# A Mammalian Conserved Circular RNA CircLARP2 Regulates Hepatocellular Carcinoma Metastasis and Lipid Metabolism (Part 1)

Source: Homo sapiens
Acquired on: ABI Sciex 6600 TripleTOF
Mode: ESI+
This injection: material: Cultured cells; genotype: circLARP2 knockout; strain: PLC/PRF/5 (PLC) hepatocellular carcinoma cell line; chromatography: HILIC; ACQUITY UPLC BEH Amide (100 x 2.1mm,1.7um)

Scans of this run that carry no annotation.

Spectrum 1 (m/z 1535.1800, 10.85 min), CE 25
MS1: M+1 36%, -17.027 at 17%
184.0729|100%
185.0765|6%
1535.1797|5%

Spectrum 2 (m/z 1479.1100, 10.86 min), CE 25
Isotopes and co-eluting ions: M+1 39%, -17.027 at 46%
184.0730|100%
761.5869|13%
760.5842|12%
185.0765|7%

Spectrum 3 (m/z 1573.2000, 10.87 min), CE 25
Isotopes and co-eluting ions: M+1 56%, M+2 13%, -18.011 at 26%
184.0729|100%
787.6029|8%
786.5992|8%
185.0765|6%

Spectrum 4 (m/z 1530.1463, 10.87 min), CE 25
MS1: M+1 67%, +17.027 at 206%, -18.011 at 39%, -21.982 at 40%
184.0729|100%
812.6154|10%
786.5992|6%

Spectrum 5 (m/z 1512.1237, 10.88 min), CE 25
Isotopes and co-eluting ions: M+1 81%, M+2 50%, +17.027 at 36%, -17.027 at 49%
184.0729|100%
603.5333|15%
627.5334|13%
794.6054|8%
786.5991|7%
653.5473|4%
577.5180|4%

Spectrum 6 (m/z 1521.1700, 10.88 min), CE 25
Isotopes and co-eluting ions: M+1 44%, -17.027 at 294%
184.0729|100%
760.5838|11%
761.5870|11%
185.0766|8%
1521.1675|5%

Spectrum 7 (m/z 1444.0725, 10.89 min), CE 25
577.5178|100%
363.2887|45%
364.2600|16%
585.5228|6%

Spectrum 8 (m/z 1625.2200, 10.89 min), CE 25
184.0730|100%
813.6183|11%
812.6145|11%
185.0765|7%

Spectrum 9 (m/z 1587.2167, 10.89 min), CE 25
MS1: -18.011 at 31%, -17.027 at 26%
184.0729|100%
185.0766|7%
813.6183|6%
774.5994|6%
812.6148|6%
775.6027|5%

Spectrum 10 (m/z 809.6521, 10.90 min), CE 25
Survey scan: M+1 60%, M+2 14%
184.0730|100%
86.0968|4%

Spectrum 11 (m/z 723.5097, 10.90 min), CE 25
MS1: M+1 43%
551.3280|100%
495.2655|93%
607.3900|79%
663.4530|40%
184.0733|25%
439.2025|12%
186.0781|11%
185.0762|9%
599.4984|9%
625.5148|9%
146.9813|8%
133.1006|8%
603.5379|7%
580.5253|7%
582.5318|6%
577.5215|4%
607.2781|4%

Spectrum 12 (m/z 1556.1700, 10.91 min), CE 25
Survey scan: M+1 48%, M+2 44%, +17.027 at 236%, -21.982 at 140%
184.0729|100%
185.0766|6%
812.6173|4%
787.6031|4%

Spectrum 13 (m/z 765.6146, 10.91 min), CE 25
102.1279|100%
184.0731|23%
103.1313|14%
388.2918|4%

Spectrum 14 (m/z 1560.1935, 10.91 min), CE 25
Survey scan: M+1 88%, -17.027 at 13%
184.0729|100%
786.5995|11%
774.5997|11%

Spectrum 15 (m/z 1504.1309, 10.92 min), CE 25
184.0729|100%
786.5991|17%
718.5735|5%

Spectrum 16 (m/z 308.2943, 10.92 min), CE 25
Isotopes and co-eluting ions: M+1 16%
308.2940|100%

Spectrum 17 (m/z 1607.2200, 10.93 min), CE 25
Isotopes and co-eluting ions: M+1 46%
184.0729|100%
821.6235|7%
820.6205|6%
185.0765|6%
786.5992|4%
787.6025|4%

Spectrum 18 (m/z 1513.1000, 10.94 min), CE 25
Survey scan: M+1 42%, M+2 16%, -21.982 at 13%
603.5336|100%
627.5334|82%
604.5369|82%
628.5367|76%
341.3045|32%
184.0730|30%
342.3081|10%
653.5491|8%
654.5529|8%
577.5177|7%
95.0858|6%
265.2521|6%
578.5235|5%
81.0703|5%
203.1793|4%

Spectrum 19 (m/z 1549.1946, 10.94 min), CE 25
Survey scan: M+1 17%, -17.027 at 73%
184.0729|100%
774.5992|11%
775.6022|10%
185.0765|9%
1549.1945|5%

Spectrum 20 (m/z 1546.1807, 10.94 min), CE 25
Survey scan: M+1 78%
184.0729|100%
786.5990|10%
760.5837|9%

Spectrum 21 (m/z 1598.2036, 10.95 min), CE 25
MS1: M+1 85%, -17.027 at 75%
184.0729|100%
786.5990|11%
812.6146|11%
86.0968|4%

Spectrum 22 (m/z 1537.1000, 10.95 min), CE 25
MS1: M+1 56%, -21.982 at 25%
627.5333|100%
628.5366|87%
341.3044|40%
184.0730|18%
342.3081|13%
203.1793|5%

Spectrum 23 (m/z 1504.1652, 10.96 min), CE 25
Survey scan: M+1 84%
184.0729|100%
786.5991|13%
718.5735|11%
1504.1656|4%

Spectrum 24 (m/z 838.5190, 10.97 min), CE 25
184.0729|100%
778.4612|16%

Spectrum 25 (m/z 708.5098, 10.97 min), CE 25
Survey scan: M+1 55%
607.3899|100%
551.3273|95%
663.4522|75%
495.2647|75%
184.0729|10%
439.2019|7%

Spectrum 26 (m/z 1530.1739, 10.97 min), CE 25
184.0728|100%
786.5989|9%
812.6151|6%
718.5729|5%

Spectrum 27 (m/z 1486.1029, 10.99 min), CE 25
184.0729|100%
627.5334|53%
577.5178|50%
718.5728|24%
341.3046|14%

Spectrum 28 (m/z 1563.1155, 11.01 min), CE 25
184.0730|100%
653.5491|52%
654.5526|50%
627.5334|38%
628.5369|35%
341.3045|15%
185.0766|12%
342.3074|5%
86.0968|4%
186.0773|4%
367.3199|4%

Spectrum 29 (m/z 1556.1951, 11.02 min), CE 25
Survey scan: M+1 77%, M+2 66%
184.0729|100%
812.6152|9%
744.5887|6%

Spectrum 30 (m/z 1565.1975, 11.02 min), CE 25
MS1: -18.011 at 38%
184.0729|100%
821.6233|8%
820.6199|7%
185.0765|6%

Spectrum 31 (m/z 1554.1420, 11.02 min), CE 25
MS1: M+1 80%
184.0729|100%
786.5989|12%

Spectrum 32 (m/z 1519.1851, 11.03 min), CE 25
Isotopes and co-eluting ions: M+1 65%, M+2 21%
184.0729|100%
775.6026|7%
185.0765|6%
774.5997|6%
744.5889|5%
745.5922|5%

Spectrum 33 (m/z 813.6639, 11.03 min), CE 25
184.0729|100%
185.0765|12%

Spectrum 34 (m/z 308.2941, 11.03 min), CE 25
308.2941|100%

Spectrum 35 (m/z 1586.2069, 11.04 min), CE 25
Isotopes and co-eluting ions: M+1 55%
184.0729|100%
774.5995|10%
812.6147|10%

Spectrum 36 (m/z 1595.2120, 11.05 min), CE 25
184.0730|100%
185.0766|7%
821.6243|5%
820.6196|5%
86.0968|4%

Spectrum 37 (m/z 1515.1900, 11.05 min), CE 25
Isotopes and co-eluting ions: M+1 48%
184.0729|100%
185.0766|7%
771.6081|6%
770.6050|6%
744.5891|4%

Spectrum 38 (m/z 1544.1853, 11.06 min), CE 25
184.0729|100%
800.6147|7%
744.5889|7%
770.6047|4%

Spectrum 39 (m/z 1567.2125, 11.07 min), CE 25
184.0729|100%
185.0766|7%
823.6378|7%
822.6335|6%

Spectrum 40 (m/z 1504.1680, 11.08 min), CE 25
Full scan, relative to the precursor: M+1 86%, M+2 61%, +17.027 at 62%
184.0729|100%
760.5841|10%
744.5887|9%

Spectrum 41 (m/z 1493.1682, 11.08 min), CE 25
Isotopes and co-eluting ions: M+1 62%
184.0729|100%
185.0765|10%
1493.1747|5%

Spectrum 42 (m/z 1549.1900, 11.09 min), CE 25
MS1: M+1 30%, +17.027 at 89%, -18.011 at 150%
184.0729|100%
775.6024|11%
774.5992|11%
185.0765|7%
1549.1954|5%

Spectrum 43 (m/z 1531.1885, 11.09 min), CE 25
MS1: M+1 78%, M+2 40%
184.0729|100%
185.0765|6%
787.6029|5%
786.5989|4%
745.5921|4%
744.5883|4%

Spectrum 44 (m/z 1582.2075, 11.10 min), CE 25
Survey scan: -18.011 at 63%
184.0729|100%
770.6046|6%
812.6144|5%
838.6293|5%
744.5884|4%

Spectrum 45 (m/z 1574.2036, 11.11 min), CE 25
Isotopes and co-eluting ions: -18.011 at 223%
184.0729|100%
800.6142|10%
774.5991|10%

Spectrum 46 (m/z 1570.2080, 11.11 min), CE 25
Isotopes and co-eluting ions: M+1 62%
184.0729|100%
770.6045|6%
800.6147|6%
185.0765|4%
86.0968|4%

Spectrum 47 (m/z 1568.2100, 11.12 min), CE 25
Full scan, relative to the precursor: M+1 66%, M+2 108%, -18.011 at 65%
184.0729|100%
774.5993|5%
794.6042|5%
185.0765|5%

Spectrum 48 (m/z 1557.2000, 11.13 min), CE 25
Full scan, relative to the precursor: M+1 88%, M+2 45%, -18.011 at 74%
184.0729|100%
185.0766|6%
813.6184|5%
812.6144|5%
744.5887|5%
745.5923|4%

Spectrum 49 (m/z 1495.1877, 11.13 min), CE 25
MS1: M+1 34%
184.0729|100%
185.0765|8%
720.5893|7%
721.5927|7%
775.6028|4%

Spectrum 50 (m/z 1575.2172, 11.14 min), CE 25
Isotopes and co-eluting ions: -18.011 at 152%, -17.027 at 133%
184.0729|100%
800.6146|7%
801.6183|6%
185.0766|6%
774.5997|6%
775.6027|6%
1575.2113|4%

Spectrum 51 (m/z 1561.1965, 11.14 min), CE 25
184.0729|100%
185.0765|9%

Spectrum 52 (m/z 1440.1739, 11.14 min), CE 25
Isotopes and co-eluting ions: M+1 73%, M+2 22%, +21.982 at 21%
184.0729|100%
720.5889|23%
1440.1702|5%

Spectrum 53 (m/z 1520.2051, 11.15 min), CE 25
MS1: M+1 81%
184.0729|100%
746.6036|8%
774.5997|5%

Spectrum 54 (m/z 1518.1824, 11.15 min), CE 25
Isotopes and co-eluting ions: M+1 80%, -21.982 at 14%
184.0729|100%
774.5995|9%
744.5887|8%
1518.1881|4%
185.0765|4%

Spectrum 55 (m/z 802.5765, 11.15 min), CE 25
184.0729|100%
185.0765|25%
186.0775|9%

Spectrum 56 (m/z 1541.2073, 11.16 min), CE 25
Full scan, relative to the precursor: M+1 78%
184.0729|100%
185.0766|6%
770.6047|4%
771.6082|4%

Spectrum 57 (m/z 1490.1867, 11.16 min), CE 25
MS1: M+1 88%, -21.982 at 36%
184.0729|100%
746.6042|11%
744.5888|6%
720.5894|4%

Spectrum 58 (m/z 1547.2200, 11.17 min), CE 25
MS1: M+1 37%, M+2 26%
184.0729|100%
185.0765|7%
746.6043|7%
747.6080|6%

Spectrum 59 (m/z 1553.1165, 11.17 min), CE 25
385.2729|100%
184.0730|73%
392.2916|42%
386.2765|39%
393.2949|12%
185.0766|8%
635.5389|7%
307.2992|7%
636.5420|6%
81.0703|5%
93.0702|5%
95.0858|5%
294.3151|4%
776.5740|4%

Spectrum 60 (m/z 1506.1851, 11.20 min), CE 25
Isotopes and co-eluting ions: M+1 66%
184.0729|100%
746.6042|10%
760.5845|6%

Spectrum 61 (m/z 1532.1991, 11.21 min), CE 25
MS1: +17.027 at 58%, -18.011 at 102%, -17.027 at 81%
184.0729|100%
746.6043|10%
786.5994|5%

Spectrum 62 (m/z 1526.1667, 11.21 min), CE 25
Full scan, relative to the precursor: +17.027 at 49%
184.0730|100%
800.6143|8%
185.0766|8%
86.0968|5%

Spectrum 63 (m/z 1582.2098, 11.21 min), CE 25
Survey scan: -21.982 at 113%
184.0730|100%
812.6160|5%
770.6036|5%
86.0968|4%
